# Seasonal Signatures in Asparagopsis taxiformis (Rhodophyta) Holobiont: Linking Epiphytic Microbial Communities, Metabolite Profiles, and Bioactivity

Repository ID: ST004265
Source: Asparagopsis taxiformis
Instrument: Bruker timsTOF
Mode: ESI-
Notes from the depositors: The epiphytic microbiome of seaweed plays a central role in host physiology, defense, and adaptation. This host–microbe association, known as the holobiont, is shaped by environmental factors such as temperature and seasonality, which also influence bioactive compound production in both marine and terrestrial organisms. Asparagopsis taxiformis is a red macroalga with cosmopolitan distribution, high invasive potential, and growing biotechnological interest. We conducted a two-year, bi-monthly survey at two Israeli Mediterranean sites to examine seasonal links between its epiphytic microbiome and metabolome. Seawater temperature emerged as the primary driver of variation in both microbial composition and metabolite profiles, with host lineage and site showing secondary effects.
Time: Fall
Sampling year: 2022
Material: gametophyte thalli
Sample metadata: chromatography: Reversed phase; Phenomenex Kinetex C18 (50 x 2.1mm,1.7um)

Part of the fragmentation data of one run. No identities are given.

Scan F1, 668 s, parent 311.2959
ions = {264.2647: 152, 311.2956: 999}

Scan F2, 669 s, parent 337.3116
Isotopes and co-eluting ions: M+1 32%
ions = {336.3245: 320, 337.3121: 999}

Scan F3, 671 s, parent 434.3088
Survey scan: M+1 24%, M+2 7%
ions = {337.3138: 999, 339.3247: 977}

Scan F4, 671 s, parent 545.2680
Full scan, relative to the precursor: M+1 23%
ions = {124.9248: 391, 126.9061: 999, 216.8340: 307, 467.2340: 229}

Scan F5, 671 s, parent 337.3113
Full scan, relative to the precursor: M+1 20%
ions = {337.3134: 999}

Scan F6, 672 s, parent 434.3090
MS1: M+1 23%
ions = {312.2914: 999, 337.3231: 840}

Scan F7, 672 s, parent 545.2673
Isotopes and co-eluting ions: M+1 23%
ions = {126.9054: 999}

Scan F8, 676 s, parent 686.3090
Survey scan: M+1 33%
ions = {126.9041: 262, 296.2656: 130, 312.2866: 130, 641.5761: 999}

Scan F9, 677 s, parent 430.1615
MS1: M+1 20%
ions = {365.1608: 617, 430.1621: 999}

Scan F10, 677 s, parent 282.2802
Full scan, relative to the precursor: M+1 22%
ions = {282.2504: 999}

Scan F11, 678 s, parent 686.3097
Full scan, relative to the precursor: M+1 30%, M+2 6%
ions = {126.9061: 127, 641.5752: 999, 642.5755: 206, 642.5879: 235}

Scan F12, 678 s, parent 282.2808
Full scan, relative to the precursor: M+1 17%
ions = {281.2473: 999}

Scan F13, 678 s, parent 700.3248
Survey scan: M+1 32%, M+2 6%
ions = {126.9072: 75, 284.9964: 96, 312.2906: 284, 416.2576: 61, 641.5742: 999, 642.5730: 278}

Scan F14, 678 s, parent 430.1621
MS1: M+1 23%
ions = {365.1628: 311, 366.1630: 454, 430.1593: 999}

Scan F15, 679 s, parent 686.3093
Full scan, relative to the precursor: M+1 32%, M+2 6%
ions = {126.9045: 205, 379.7199: 195, 476.2778: 263, 641.5753: 999, 642.5848: 363}

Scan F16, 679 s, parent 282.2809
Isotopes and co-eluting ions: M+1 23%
ions = {223.0094: 525, 282.2835: 999}

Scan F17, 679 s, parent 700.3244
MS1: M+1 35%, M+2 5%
ions = {126.9055: 128, 227.2005: 55, 264.9879: 85, 312.2894: 475, 313.2921: 85, 456.2678: 79, 476.2829: 124, 496.2806: 127, 516.2872: 81, 641.5752: 999, 642.5780: 317}

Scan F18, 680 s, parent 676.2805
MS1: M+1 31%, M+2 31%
ions = {126.9042: 999, 283.2873: 327}

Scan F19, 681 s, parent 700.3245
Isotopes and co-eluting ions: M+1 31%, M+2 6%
ions = {126.9060: 66, 216.9897: 64, 305.0016: 135, 312.2907: 999, 313.2926: 168, 436.2557: 61, 456.2699: 142, 476.2811: 140, 496.2829: 169, 516.2955: 124, 641.5722: 881, 642.5760: 297}

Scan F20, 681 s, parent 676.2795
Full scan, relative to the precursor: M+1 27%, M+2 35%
ions = {283.2896: 660, 284.2903: 999}

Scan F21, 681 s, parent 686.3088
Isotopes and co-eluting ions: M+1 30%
ions = {126.9042: 378, 312.2928: 804, 313.2908: 211, 641.5748: 999, 642.5776: 578, 643.5756: 232}

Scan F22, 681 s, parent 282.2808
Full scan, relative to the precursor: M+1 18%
ions = {282.2806: 999}

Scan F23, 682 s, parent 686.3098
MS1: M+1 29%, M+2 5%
ions = {312.2926: 999, 641.5734: 669, 642.5772: 335}

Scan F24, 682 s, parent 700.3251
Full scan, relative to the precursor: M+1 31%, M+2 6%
ions = {312.2909: 999, 312.3127: 57, 313.2975: 143, 314.2879: 99, 426.2832: 67, 456.2646: 64, 476.2751: 131, 496.2838: 113, 516.2800: 92, 517.2689: 61, 517.2943: 60, 581.2864: 57, 641.5758: 755, 642.5729: 359, 642.7321: 54}

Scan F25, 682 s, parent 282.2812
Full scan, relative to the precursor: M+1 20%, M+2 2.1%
ions = {282.2831: 999}

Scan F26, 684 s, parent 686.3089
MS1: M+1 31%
ions = {126.9032: 240, 312.2905: 999, 313.2935: 245, 496.2904: 305, 641.5757: 934, 642.5633: 225}

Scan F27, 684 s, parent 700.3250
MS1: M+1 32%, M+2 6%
ions = {284.9983: 77, 305.0052: 98, 312.2924: 999, 313.2960: 114, 456.2636: 64, 476.2751: 139, 477.2723: 114, 496.2810: 160, 497.2834: 81, 516.2714: 100, 516.2910: 160, 517.2925: 69, 641.5710: 801, 642.5759: 380}

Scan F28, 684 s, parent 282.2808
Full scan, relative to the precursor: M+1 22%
ions = {282.2791: 999}

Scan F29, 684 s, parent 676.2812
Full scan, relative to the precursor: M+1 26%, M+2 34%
ions = {126.9043: 999, 282.2827: 924}

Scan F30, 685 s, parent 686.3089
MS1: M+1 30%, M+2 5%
ions = {126.9031: 315, 312.2935: 464, 540.2633: 330, 641.5711: 999, 642.5721: 346}

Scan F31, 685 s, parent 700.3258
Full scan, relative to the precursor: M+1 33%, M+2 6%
ions = {126.9041: 83, 264.9841: 128, 312.2911: 999, 313.2932: 233, 436.2577: 96, 456.2712: 132, 476.2780: 202, 496.2834: 137, 516.2871: 240, 641.5756: 748, 642.5748: 217}

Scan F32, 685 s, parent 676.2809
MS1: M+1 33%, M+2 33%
ions = {126.9041: 999, 615.3320: 767}

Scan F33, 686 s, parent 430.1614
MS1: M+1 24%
ions = {365.1654: 68, 430.1606: 999}

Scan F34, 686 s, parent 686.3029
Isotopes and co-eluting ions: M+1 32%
ions = {113.6011: 190, 312.2907: 546, 476.2702: 224, 641.5791: 999}

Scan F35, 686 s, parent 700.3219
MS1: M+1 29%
ions = {126.9048: 178, 305.0065: 102, 312.2919: 999, 313.2961: 262, 405.0397: 100, 456.2680: 147, 457.2709: 114, 476.2787: 245, 496.2768: 266, 497.2751: 100, 516.2906: 171, 534.2979: 88, 540.2690: 109, 641.5730: 966, 642.5731: 264, 642.5931: 107}

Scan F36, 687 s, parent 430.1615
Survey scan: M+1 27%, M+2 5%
ions = {126.9032: 43, 365.1651: 43, 430.1602: 999}

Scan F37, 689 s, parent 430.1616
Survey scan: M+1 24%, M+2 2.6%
ions = {365.1663: 57, 430.1630: 999}

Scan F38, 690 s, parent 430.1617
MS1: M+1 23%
ions = {126.9058: 79, 232.9342: 93, 430.1600: 999}

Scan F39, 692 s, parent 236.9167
ions = {177.0890: 999}

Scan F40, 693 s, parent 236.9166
ions = {216.9090: 999}

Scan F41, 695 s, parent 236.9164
ions = {216.9108: 999, 236.9198: 782}

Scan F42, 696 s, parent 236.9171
ions = {216.9123: 999}

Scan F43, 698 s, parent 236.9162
ions = {218.9048: 999}

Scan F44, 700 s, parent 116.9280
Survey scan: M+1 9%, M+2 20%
ions = {100.9246: 500, 116.9297: 999}

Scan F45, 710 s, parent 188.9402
ions = {126.9053: 999, 188.9409: 80}

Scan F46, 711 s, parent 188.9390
ions = {126.9053: 999}

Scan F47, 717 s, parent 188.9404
ions = {126.5635: 76, 126.9052: 999, 188.9398: 81}

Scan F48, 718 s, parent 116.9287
ions = {100.9268: 262, 116.9280: 999}

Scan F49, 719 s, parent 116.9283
ions = {100.9273: 569, 116.9282: 999}

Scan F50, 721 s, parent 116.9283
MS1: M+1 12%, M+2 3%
ions = {116.9294: 999}

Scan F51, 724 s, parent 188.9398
ions = {126.9053: 999, 188.9398: 122}

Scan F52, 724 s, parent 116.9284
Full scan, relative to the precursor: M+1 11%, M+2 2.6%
ions = {100.9251: 354, 116.9291: 999}

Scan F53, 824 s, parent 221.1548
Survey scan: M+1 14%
ions = {182.9229: 876, 221.1532: 999}

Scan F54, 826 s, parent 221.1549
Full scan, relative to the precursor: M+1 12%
ions = {220.1490: 455, 221.1573: 999}

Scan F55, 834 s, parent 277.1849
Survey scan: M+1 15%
ions = {277.1767: 574, 277.1881: 999}

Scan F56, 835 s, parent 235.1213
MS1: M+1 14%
ions = {235.1232: 999}

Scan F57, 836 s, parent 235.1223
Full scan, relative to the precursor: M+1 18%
ions = {177.0905: 870, 178.0952: 999, 201.0894: 721}

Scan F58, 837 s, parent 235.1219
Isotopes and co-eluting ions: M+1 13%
ions = {218.0974: 535, 235.1228: 999}

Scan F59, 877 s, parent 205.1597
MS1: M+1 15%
ions = {189.1304: 73, 205.1605: 999}

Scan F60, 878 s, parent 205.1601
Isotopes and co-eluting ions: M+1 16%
ions = {189.1286: 126, 205.1593: 999}

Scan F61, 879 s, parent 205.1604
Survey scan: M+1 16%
ions = {205.1602: 999}

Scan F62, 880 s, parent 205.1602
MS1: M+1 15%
ions = {189.1306: 99, 205.1596: 999}

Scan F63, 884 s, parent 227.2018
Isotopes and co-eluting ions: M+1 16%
ions = {227.2025: 999}

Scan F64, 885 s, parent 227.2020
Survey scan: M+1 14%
ions = {227.2016: 999}

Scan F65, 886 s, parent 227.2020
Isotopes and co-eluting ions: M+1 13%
ions = {188.9409: 659, 227.2019: 999}

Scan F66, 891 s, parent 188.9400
ions = {126.9054: 999}

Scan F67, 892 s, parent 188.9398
ions = {126.9056: 999, 188.9410: 88}

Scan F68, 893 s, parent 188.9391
ions = {126.9050: 999}

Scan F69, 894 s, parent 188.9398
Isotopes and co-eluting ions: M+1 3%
ions = {126.9050: 999}

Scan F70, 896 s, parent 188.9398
ions = {126.9055: 999, 188.9401: 108}

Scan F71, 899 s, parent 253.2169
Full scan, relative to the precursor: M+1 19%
ions = {253.2170: 999}
